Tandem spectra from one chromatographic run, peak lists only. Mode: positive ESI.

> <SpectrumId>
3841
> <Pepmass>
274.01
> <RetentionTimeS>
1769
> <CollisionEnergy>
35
m/z | Intensität
256.08 | 100
255.27 | 91
163.08 | 66
232.73 | 65
245.11 | 56
175.11 | 53
164.03 | 43
176.99 | 41
108.76 | 36
148.99 | 32
189.13 | 31
231.23 | 31
203.16 | 31
256.97 | 28

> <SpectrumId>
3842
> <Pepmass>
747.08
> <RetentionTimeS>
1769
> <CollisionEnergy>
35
m/z | Intensität
729.16 | 100
675.66 | 53
742.67 | 35
732.62 | 26
411.18 | 23
341.38 | 15

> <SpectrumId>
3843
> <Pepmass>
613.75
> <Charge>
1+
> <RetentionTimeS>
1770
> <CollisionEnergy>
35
m/z | Intensität
307.44 | 100
455.26 | 65
595.54 | 42
305.49 | 37
293.02 | 36
309.30 | 26
306.34 | 21
613.49 | 20
597.11 | 20
308.44 | 16
360.16 | 13
369.58 | 12
484.28 | 10
296.99 | 10

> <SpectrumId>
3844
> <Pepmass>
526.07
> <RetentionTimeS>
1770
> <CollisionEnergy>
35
m/z | Intensität
327.10 | 100
509.10 | 89
484.51 | 83
508.19 | 80
481.34 | 78
482.35 | 67
369.31 | 41
502.60 | 40
220.83 | 39
341.56 | 39
367.32 | 34
391.28 | 31
311.04 | 30
437.15 | 29

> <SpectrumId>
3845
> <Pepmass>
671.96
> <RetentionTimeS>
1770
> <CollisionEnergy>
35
m/z | Intensität
653.27 | 100
661.14 | 89
593.86 | 76
309.35 | 76
455.14 | 53
636.73 | 44
627.41 | 32
630.44 | 31
397.09 | 23
654.23 | 23
512.70 | 23
353.23 | 19
590.49 | 15
625.14 | 14

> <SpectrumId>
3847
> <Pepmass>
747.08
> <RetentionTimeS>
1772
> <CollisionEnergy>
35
m/z | Intensität
728.92 | 100
623.96 | 86
705.70 | 69
710.52 | 60
683.77 | 42
700.90 | 39
513.46 | 38
500.25 | 31
222.86 | 25
729.94 | 18

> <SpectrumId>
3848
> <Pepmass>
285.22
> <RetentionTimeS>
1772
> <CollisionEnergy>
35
m/z | Intensität
266.99 | 100
243.14 | 91
122.99 | 74
197.04 | 68
225.14 | 56
155.03 | 39
147.02 | 28
183.07 | 27
210.93 | 26
188.95 | 26
257.26 | 20
169.17 | 18
172.99 | 17
244.05 | 16

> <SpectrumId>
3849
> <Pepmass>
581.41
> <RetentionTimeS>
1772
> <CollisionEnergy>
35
m/z | Intensität
562.84 | 100
556.95 | 38
312.88 | 34
263.10 | 26
314.96 | 24
564.57 | 22
366.33 | 19
536.37 | 19
535.35 | 16
537.92 | 14
475.12 | 13
545.24 | 13
268.96 | 8
307.93 | 8

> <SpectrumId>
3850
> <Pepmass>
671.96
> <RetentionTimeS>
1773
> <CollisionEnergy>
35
m/z | Intensität
653.68 | 100
292.84 | 67
655.15 | 59
593.92 | 47
652.99 | 46
610.52 | 45
455.42 | 43
513.18 | 32
626.70 | 29
353.15 | 28
531.03 | 22
643.72 | 22
628.62 | 21
625.80 | 21

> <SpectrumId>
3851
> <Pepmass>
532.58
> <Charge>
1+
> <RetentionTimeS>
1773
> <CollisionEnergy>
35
m/z | Intensität
282.38 | 100
532.70 | 35
283.44 | 24
280.45 | 20
496.83 | 18
515.10 | 17
513.66 | 13
294.15 | 11
524.48 | 11
504.78 | 7
378.64 | 5
474.05 | 5
502.36 | 5
402.86 | 5

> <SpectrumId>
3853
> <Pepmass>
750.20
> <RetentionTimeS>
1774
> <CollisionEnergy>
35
m/z | Intensität
731.73 | 100
552.29 | 59
705.03 | 50
437.31 | 39
706.91 | 18
750.57 | 17

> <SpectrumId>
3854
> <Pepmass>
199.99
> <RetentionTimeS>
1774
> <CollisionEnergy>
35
m/z | Intensität
158.78 | 100
182.08 | 30

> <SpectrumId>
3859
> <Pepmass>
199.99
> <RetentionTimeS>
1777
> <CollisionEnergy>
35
m/z | Intensität
158.88 | 100
182.06 | 28

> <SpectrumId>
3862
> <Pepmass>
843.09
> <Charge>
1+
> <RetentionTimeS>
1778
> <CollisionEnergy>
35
m/z | Intensität
806.72 | 100
731.15 | 80
843.30 | 61

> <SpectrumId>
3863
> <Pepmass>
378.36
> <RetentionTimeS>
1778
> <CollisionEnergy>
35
m/z | Intensität
333.25 | 100
332.63 | 28
360.90 | 19
288.93 | 15
336.70 | 14
359.99 | 11
308.77 | 9
192.93 | 5

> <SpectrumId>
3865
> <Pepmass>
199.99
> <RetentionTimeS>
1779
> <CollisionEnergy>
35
m/z | Intensität
158.89 | 100
182.01 | 17

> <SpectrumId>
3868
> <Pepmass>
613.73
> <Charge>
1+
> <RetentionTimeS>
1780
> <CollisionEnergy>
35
m/z | Intensität
307.44 | 100
567.31 | 68
309.13 | 54
568.58 | 54
308.20 | 43
267.32 | 43
569.78 | 41
486.49 | 40
306.42 | 38
592.03 | 36
351.03 | 23
455.21 | 23
585.69 | 22
265.09 | 19

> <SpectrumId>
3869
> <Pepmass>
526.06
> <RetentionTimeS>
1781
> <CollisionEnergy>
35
m/z | Intensität
385.15 | 100
327.19 | 79
340.95 | 64
516.96 | 58
508.92 | 54
507.72 | 52
367.11 | 44
309.36 | 43
486.65 | 39
480.17 | 38
265.14 | 33
467.53 | 32
464.79 | 29
482.20 | 24

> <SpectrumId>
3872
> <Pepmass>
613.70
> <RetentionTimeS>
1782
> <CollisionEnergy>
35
m/z | Intensität
307.32 | 100
567.71 | 82
575.46 | 49
574.40 | 31
331.21 | 31
306.35 | 25
595.10 | 24
596.50 | 17
349.53 | 17
336.56 | 16
455.33 | 15
572.80 | 13
239.20 | 12
550.49 | 11

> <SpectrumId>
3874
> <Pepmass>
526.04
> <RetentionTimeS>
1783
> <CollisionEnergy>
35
m/z | Intensität
509.24 | 100
367.31 | 63
508.35 | 58
462.97 | 57
177.02 | 40
475.07 | 38
385.16 | 38
327.04 | 34
368.41 | 32
507.43 | 31
341.24 | 24
447.04 | 20
516.18 | 19
239.20 | 16

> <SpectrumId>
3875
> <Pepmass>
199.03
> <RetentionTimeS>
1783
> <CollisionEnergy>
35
m/z | Intensität
82.96 | 100
96.84 | 92
110.97 | 79
92.98 | 66
180.99 | 60
157.94 | 60
68.94 | 49
80.92 | 43
106.93 | 42
94.93 | 37
163.14 | 37
120.87 | 36
71.88 | 35
128.10 | 35

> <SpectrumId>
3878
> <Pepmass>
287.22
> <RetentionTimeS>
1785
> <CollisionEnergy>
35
m/z | Intensität
269.18 | 100
259.05 | 28
162.78 | 27
149.08 | 23
225.16 | 20
246.00 | 20
229.11 | 19
177.08 | 18
251.21 | 16
245.34 | 14
203.09 | 14
124.97 | 13
175.13 | 13
287.04 | 11

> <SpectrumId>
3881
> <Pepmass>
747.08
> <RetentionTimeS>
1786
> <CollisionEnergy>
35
m/z | Intensität
747.37 | 100
728.68 | 29
727.51 | 22
552.94 | 19
615.78 | 19
353.17 | 14
606.35 | 12
711.33 | 9
705.63 | 8

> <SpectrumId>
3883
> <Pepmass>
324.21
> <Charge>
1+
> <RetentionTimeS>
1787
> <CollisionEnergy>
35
m/z | Intensität
268.09 | 100

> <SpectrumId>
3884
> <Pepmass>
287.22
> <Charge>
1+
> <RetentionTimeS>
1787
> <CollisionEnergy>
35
m/z | Intensität
269.20 | 100
148.94 | 27
245.82 | 20
111.00 | 17
227.02 | 16
224.92 | 16
165.06 | 15
270.17 | 14
124.91 | 12
240.96 | 11
231.01 | 11
222.88 | 10
198.96 | 10
161.08 | 9

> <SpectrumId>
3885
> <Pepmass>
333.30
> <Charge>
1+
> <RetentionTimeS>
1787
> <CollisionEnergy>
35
m/z | Intensität
193.04 | 100
116.89 | 49
315.14 | 42
256.58 | 35
198.37 | 29
174.90 | 28
140.90 | 27
292.00 | 23
139.07 | 21
287.02 | 18
199.02 | 14
304.99 | 13
180.80 | 12
123.07 | 12

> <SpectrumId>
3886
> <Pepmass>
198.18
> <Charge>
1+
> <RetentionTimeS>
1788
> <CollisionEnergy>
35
m/z | Intensität
82.82 | 100
96.81 | 98
80.91 | 62
106.95 | 61
68.95 | 51
92.92 | 49
121.00 | 41
180.13 | 35
94.95 | 35
111.00 | 29
156.14 | 27
124.89 | 27
99.94 | 25
127.96 | 24

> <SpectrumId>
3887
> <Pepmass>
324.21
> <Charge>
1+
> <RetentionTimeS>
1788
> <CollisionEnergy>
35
m/z | Intensität
269.13 | 100
268.19 | 37

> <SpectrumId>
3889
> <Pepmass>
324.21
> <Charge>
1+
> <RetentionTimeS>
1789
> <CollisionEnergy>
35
m/z | Intensität
268.13 | 100

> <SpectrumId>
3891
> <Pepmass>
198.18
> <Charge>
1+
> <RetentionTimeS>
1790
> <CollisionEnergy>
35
m/z | Intensität
82.86 | 100
96.93 | 88
80.87 | 72
106.86 | 66
68.92 | 61
94.94 | 50
121.00 | 48
92.81 | 41
110.95 | 36
113.96 | 33
127.96 | 30
85.91 | 27
78.88 | 25
66.85 | 24

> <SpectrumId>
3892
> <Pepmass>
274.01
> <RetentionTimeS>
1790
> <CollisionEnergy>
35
m/z | Intensität
232.92 | 100
162.99 | 90
256.09 | 87
255.24 | 79
120.95 | 65
203.04 | 61
148.96 | 60
217.14 | 55
150.04 | 51
178.13 | 47
175.05 | 42
146.92 | 38
218.14 | 37
177.15 | 36

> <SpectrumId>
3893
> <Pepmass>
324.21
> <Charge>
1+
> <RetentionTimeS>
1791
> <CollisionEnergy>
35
m/z | Intensität
269.13 | 100
268.19 | 42
307.04 | 5

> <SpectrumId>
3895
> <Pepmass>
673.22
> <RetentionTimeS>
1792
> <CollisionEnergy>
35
m/z | Intensität
629.47 | 100
637.67 | 71
648.47 | 65
626.99 | 47
329.13 | 34
655.72 | 28
398.20 | 28
455.23 | 18
363.42 | 17
221.15 | 16
373.36 | 13
278.93 | 12
415.99 | 12
502.21 | 10

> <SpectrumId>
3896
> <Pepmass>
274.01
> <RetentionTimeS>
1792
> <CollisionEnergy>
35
m/z | Intensität
255.54 | 100
163.15 | 62
232.90 | 41
149.01 | 39
217.31 | 33
161.06 | 32
135.07 | 29
121.82 | 28
230.77 | 28
274.31 | 28
203.07 | 27
191.14 | 26
146.77 | 25
256.35 | 23

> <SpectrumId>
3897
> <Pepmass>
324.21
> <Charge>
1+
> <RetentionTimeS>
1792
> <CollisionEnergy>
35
m/z | Intensität
269.17 | 100
268.26 | 41
306.96 | 5

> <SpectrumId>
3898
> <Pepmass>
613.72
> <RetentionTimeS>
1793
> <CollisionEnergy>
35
m/z | Intensität
307.42 | 100
595.19 | 35
308.55 | 29
306.39 | 19
613.63 | 15
567.29 | 13
550.86 | 13
349.44 | 12
572.67 | 12
473.34 | 12
490.68 | 12
177.11 | 10
591.21 | 9
514.96 | 7

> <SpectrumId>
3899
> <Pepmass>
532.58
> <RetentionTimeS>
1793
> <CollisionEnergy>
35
m/z | Intensität
282.32 | 100
514.25 | 26
485.85 | 15
283.27 | 12
512.28 | 9
532.66 | 8
515.27 | 8
355.01 | 8
488.08 | 6
522.74 | 6
517.29 | 4
309.36 | 4

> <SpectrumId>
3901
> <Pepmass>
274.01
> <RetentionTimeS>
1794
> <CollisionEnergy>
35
m/z | Intensität
256.12 | 100
255.37 | 67
163.05 | 55
232.93 | 55
149.17 | 52
246.24 | 40
217.04 | 40
232.22 | 38
122.96 | 37
120.89 | 35
203.02 | 35
177.15 | 32
134.92 | 23
231.09 | 22

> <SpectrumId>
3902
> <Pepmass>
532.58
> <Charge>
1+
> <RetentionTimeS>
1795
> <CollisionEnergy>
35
m/z | Intensität
282.28 | 100
283.39 | 37
514.95 | 23
513.99 | 22
504.69 | 16
294.36 | 15
487.20 | 13
515.67 | 12
429.35 | 11
501.00 | 11
434.49 | 10
455.87 | 7
350.21 | 6
516.35 | 6

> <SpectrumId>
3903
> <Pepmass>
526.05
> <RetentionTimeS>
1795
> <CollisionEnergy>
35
m/z | Intensität
489.46 | 100
385.21 | 80
484.57 | 76
176.91 | 68
341.26 | 64
327.25 | 57
502.77 | 54
397.96 | 53
490.90 | 50
309.11 | 44
509.40 | 39
181.86 | 32
496.92 | 31
448.48 | 31

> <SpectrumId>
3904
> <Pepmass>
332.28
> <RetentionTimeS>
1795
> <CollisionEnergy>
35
m/z | Intensität
313.95 | 100
291.08 | 21
198.06 | 9
272.23 | 6
188.08 | 5
256.32 | 5
214.06 | 5
317.19 | 5
243.08 | 5
287.91 | 4
332.52 | 4

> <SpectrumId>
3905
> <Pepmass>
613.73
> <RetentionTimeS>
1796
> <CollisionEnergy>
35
m/z | Intensität
307.28 | 100
548.58 | 32
305.40 | 28
596.63 | 19
599.79 | 19
567.20 | 16
473.30 | 15
311.20 | 14
455.36 | 12
517.62 | 12
306.45 | 12
595.70 | 12
331.09 | 11
314.65 | 11

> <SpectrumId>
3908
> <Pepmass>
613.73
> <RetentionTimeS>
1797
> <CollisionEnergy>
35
m/z | Intensität
307.21 | 100
455.38 | 36
219.03 | 31
595.92 | 26
568.20 | 25
309.10 | 20
594.96 | 19
220.93 | 17
308.49 | 17
409.18 | 13
351.45 | 12
411.21 | 11
478.03 | 10
613.73 | 9

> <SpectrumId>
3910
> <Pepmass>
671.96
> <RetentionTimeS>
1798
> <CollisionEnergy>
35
m/z | Intensität
455.06 | 100
625.58 | 74
531.53 | 68
245.16 | 46
573.78 | 41
630.91 | 38
220.94 | 37
627.96 | 37
513.06 | 37
415.51 | 31
614.07 | 30
309.35 | 27
654.71 | 26
648.65 | 20

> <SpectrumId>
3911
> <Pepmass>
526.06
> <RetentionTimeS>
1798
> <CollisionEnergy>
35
m/z | Intensität
507.95 | 100
509.40 | 78
176.95 | 53
455.85 | 53
480.65 | 42
229.27 | 38
399.95 | 36
384.76 | 28
501.03 | 25
174.70 | 25
419.98 | 24
525.97 | 21
280.97 | 20
312.32 | 20

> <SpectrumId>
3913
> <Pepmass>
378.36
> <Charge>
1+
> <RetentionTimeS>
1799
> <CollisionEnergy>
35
m/z | Intensität
333.09 | 100
360.49 | 11

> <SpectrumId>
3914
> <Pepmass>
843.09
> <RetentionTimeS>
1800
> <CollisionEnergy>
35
m/z | Intensität
610.86 | 100
702.17 | 69
780.36 | 39
770.87 | 34
371.38 | 16
797.40 | 15

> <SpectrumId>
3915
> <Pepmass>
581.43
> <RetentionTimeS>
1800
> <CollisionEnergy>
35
m/z | Intensität
544.81 | 100
563.48 | 97
562.87 | 90
553.19 | 45
581.61 | 39
534.49 | 38
370.74 | 34
292.84 | 32
536.44 | 32
312.92 | 31
523.48 | 14
303.87 | 13
507.28 | 11
527.43 | 10

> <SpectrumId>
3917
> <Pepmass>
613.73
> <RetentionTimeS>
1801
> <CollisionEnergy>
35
m/z | Intensität
595.53 | 100
308.47 | 83
305.56 | 74
349.32 | 71
542.14 | 62
585.86 | 52
306.38 | 44
307.49 | 42
572.82 | 40
455.11 | 40
556.71 | 33
568.21 | 24
281.22 | 22
356.01 | 21

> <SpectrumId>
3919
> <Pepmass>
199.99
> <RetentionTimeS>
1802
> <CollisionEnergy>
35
m/z | Intensität
158.86 | 100
181.96 | 7

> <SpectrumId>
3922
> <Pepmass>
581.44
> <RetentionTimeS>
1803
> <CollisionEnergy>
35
m/z | Intensität
535.11 | 100
441.21 | 30
307.00 | 29
395.17 | 26
255.15 | 24
524.87 | 22
544.70 | 22
563.04 | 21
329.30 | 16
271.04 | 15
539.62 | 9
299.31 | 9
215.48 | 7
257.09 | 6

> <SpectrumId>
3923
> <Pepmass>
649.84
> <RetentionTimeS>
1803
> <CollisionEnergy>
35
m/z | Intensität
549.82 | 100
260.06 | 59
649.96 | 39
624.91 | 37
631.73 | 31
588.38 | 28
269.33 | 21
591.42 | 21
277.37 | 15

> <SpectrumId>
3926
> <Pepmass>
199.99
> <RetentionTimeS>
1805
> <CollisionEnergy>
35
m/z | Intensität
158.83 | 100
181.96 | 7

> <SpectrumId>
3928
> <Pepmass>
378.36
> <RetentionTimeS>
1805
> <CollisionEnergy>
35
m/z | Intensität
333.10 | 100
360.71 | 8
336.75 | 8

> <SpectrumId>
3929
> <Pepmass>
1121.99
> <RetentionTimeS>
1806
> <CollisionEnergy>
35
m/z | Intensität
989.92 | 100
1121.96 | 64
890.05 | 43
778.07 | 33
877.97 | 24
990.92 | 20
891.36 | 16
879.10 | 15
677.75 | 6
765.84 | 5
1076.80 | 4
659.04 | 4
666.99 | 4

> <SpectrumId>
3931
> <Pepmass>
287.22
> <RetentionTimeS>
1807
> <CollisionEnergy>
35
m/z | Intensität
269.17 | 100
224.96 | 18
222.97 | 14
199.06 | 13
162.95 | 12
122.89 | 12
187.21 | 11
124.64 | 10
188.90 | 9
259.29 | 9
136.92 | 9
245.88 | 9
173.85 | 8
245.08 | 8

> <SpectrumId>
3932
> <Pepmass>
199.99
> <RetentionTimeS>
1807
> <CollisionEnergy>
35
m/z | Intensität
158.91 | 100
181.95 | 6

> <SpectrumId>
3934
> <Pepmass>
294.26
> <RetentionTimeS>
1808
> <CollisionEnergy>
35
m/z | Intensität
249.11 | 100
252.77 | 6
253.80 | 5

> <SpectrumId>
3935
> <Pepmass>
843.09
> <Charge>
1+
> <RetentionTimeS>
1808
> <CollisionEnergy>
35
m/z | Intensität
742.79 | 100
725.54 | 79
842.77 | 41
797.47 | 20

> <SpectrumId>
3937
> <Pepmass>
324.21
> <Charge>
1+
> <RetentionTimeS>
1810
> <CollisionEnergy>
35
m/z | Intensität
268.11 | 100

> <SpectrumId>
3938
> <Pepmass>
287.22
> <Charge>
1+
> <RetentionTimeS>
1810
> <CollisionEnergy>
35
m/z | Intensität
269.24 | 100
245.86 | 38
224.84 | 31
199.12 | 31
258.99 | 15
272.33 | 14
227.11 | 14
270.03 | 13
94.96 | 11
134.89 | 10
110.86 | 9
270.96 | 9
161.04 | 8
163.00 | 8

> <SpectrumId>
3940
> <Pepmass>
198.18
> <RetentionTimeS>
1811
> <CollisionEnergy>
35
m/z | Intensität
96.85 | 100
82.83 | 87
92.93 | 51
121.01 | 51
106.92 | 49
94.87 | 45
68.83 | 39
80.93 | 37
113.98 | 31
125.04 | 28
71.86 | 28
111.01 | 27
128.05 | 24
85.90 | 24

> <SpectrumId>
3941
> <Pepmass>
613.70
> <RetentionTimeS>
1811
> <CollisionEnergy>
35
m/z | Intensität
307.36 | 100
306.49 | 81
305.36 | 56
455.13 | 45
567.78 | 45
248.15 | 42
212.92 | 39
308.69 | 35
516.20 | 32
580.42 | 31
415.17 | 31
572.43 | 29
283.34 | 27
531.78 | 23

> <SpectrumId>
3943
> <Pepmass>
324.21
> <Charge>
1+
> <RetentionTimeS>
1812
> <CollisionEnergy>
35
m/z | Intensität
268.13 | 100

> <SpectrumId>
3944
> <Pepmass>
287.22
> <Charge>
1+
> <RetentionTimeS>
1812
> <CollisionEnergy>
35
m/z | Intensität
269.25 | 100
225.05 | 26
222.97 | 20
199.12 | 17
231.13 | 15
246.06 | 13
187.11 | 12
188.87 | 11
245.32 | 11
111.03 | 11
149.25 | 10
160.96 | 9
163.11 | 9
269.96 | 9

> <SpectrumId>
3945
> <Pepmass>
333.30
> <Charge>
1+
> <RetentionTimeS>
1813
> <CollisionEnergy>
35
m/z | Intensität
193.01 | 100
315.04 | 59
116.90 | 42
286.95 | 34
256.75 | 24
198.70 | 18
291.81 | 18
207.29 | 17
140.94 | 15
139.08 | 14
176.88 | 14
312.92 | 13
305.17 | 12
227.15 | 10

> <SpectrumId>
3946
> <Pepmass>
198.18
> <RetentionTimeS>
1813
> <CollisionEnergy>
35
m/z | Intensität
96.93 | 100
82.88 | 90
68.88 | 55
94.84 | 48
121.01 | 47
127.99 | 43
80.89 | 39
106.99 | 34
99.92 | 33
92.93 | 32
110.94 | 30
114.01 | 28
78.83 | 23
85.86 | 22

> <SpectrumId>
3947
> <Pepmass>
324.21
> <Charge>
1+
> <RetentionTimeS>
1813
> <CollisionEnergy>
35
m/z | Intensität
269.17 | 100
268.23 | 35

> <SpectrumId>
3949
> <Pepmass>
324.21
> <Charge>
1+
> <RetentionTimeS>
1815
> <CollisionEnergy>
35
m/z | Intensität
268.08 | 100

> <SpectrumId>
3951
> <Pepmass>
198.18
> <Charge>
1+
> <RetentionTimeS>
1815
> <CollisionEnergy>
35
m/z | Intensität
96.86 | 100
82.93 | 88
68.92 | 61
80.90 | 51
120.97 | 50
92.89 | 50
106.96 | 43
94.92 | 42
110.96 | 38
99.91 | 33
78.87 | 25
180.08 | 25
128.02 | 25
114.04 | 22

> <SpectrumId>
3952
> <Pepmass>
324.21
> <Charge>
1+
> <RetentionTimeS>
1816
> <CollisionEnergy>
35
m/z | Intensität
269.13 | 100
268.18 | 31
307.12 | 5

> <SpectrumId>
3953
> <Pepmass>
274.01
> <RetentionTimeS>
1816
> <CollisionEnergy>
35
m/z | Intensität
203.07 | 100
162.89 | 63
148.96 | 58
255.95 | 41
217.29 | 36
245.87 | 31
255.16 | 31
186.17 | 31
232.93 | 30
190.26 | 29
191.00 | 29
161.11 | 25
231.16 | 23
176.94 | 22

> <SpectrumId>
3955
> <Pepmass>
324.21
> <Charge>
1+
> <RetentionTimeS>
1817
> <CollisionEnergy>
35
m/z | Intensität
269.12 | 100
268.12 | 29

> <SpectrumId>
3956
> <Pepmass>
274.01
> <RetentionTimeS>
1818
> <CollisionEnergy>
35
m/z | Intensität
232.91 | 100
256.01 | 68
149.09 | 65
245.99 | 62
163.10 | 61
217.07 | 55
189.16 | 38
163.97 | 30
201.26 | 29
135.05 | 26
94.90 | 25
203.20 | 25
231.15 | 23
255.39 | 19

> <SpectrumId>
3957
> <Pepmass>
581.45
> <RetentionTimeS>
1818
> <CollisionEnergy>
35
m/z | Intensität
563.93 | 100
581.70 | 61
572.96 | 50
255.12 | 48
520.42 | 47
538.70 | 47
562.63 | 43
534.86 | 42
328.72 | 40
313.15 | 39
518.31 | 36
273.24 | 35
522.20 | 28
299.00 | 26

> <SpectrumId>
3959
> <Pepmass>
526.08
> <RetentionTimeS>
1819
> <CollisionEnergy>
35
m/z | Intensität
480.69 | 100
283.00 | 91
507.85 | 59
385.07 | 57
175.08 | 56
479.91 | 47
371.47 | 45
423.91 | 43
292.84 | 43
309.15 | 38
341.01 | 38
503.60 | 32
323.39 | 27
401.98 | 22

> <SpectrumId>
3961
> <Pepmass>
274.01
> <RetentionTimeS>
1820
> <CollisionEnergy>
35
m/z | Intensität
256.07 | 100
232.91 | 53
148.96 | 52
217.11 | 50
163.06 | 46
188.96 | 29
190.71 | 26
176.97 | 24
175.20 | 23
255.15 | 22
202.24 | 18
161.93 | 18
94.94 | 17
203.14 | 17

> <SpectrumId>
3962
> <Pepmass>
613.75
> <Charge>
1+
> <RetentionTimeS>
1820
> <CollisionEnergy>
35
m/z | Intensität
305.41 | 100
307.34 | 62
309.19 | 60
479.42 | 44
595.55 | 38
567.29 | 23
349.64 | 21
472.94 | 16
306.73 | 15
553.46 | 14
560.18 | 13
588.03 | 12
419.40 | 12
577.03 | 12

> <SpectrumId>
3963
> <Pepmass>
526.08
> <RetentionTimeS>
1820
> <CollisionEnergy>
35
m/z | Intensität
327.27 | 100
367.07 | 71
508.92 | 46
385.13 | 28
283.12 | 25
480.91 | 25
508.06 | 25
235.06 | 23
489.79 | 22
332.26 | 20
342.62 | 18
516.93 | 17
479.63 | 15
175.03 | 15

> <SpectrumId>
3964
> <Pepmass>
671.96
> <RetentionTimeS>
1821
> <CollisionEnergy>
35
m/z | Intensität
656.93 | 100
513.07 | 48
626.38 | 42
538.77 | 32
218.89 | 28
671.67 | 27
638.47 | 22
567.37 | 20
630.83 | 18
455.23 | 17
473.37 | 13
415.22 | 11
323.17 | 11
249.05 | 10

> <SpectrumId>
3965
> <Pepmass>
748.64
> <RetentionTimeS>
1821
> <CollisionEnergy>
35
m/z | Intensität
748.57 | 100
507.45 | 75
710.41 | 70
728.24 | 64
521.40 | 42
730.90 | 39
712.73 | 37
635.72 | 31
220.25 | 23
566.49 | 14

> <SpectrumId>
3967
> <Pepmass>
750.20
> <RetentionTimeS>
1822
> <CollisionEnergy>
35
m/z | Intensität
731.63 | 100
749.81 | 42
722.61 | 41
553.89 | 33
685.80 | 29
564.29 | 27
714.76 | 25
719.88 | 24
704.20 | 24
707.51 | 16
732.66 | 13

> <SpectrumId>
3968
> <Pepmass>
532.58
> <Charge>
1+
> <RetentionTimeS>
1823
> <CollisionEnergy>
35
m/z | Intensität
282.31 | 100
515.18 | 59
283.40 | 42
403.24 | 24
461.31 | 20
488.65 | 18
496.50 | 17
351.53 | 15
419.57 | 12
391.04 | 11
487.43 | 10
505.79 | 8
411.39 | 8
532.71 | 7

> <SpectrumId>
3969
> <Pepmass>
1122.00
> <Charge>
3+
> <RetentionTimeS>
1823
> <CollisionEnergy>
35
m/z | Intensität
989.99 | 100
890.07 | 35
1121.97 | 26
891.14 | 15
878.03 | 14
991.07 | 13
778.08 | 10
789.84 | 7
878.94 | 7
1008.07 | 4
778.83 | 4

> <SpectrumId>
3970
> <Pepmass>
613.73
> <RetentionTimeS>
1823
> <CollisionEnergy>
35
m/z | Intensität
307.26 | 100
305.45 | 71
223.02 | 68
321.35 | 65
573.05 | 58
517.75 | 46
177.16 | 46
595.15 | 44
568.18 | 43
455.13 | 42
426.96 | 39
595.80 | 32
270.29 | 31
604.85 | 28

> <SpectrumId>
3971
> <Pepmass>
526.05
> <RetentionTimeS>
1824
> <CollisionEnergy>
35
m/z | Intensität
512.90 | 100
481.27 | 84
508.16 | 63
433.16 | 45
327.18 | 44
509.23 | 39
279.30 | 29
400.01 | 28
486.15 | 25
416.67 | 24
506.92 | 24
418.33 | 22
388.00 | 22
465.14 | 21

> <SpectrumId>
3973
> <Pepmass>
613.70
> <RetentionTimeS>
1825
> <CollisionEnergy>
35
m/z | Intensität
307.12 | 100
596.04 | 98
311.15 | 89
308.21 | 46
397.20 | 40
455.09 | 37
336.90 | 36
464.42 | 33
567.26 | 27
308.94 | 26
568.32 | 25
415.46 | 24
535.03 | 21
388.89 | 17

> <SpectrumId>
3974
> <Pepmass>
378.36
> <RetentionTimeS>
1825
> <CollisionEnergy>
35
m/z | Intensität
333.01 | 100
360.06 | 19
361.06 | 14
337.02 | 9
307.76 | 6
369.47 | 4

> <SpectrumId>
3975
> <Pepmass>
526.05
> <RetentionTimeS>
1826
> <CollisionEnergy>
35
m/z | Intensität
291.20 | 100
385.20 | 99
481.06 | 96
341.21 | 77
507.86 | 74
407.23 | 67
479.91 | 61
200.11 | 56
327.06 | 55
462.39 | 54
489.56 | 52
297.47 | 51
508.70 | 46
481.72 | 43

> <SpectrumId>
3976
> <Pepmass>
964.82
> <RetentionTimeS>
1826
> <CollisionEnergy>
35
m/z | Intensität
674.10 | 100
577.22 | 69
964.99 | 66
921.40 | 60
929.31 | 25

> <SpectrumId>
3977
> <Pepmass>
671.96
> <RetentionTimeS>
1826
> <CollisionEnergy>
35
m/z | Intensität
455.22 | 100
638.27 | 86
566.53 | 76
352.30 | 65
527.74 | 55
307.53 | 43
626.79 | 39
607.52 | 36
552.77 | 30
397.22 | 29
653.70 | 25
470.89 | 24
513.23 | 19
634.06 | 18

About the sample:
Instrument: LTQ-FT (Thermo Fisher Scientific)
Sample: blank or medium control
Project: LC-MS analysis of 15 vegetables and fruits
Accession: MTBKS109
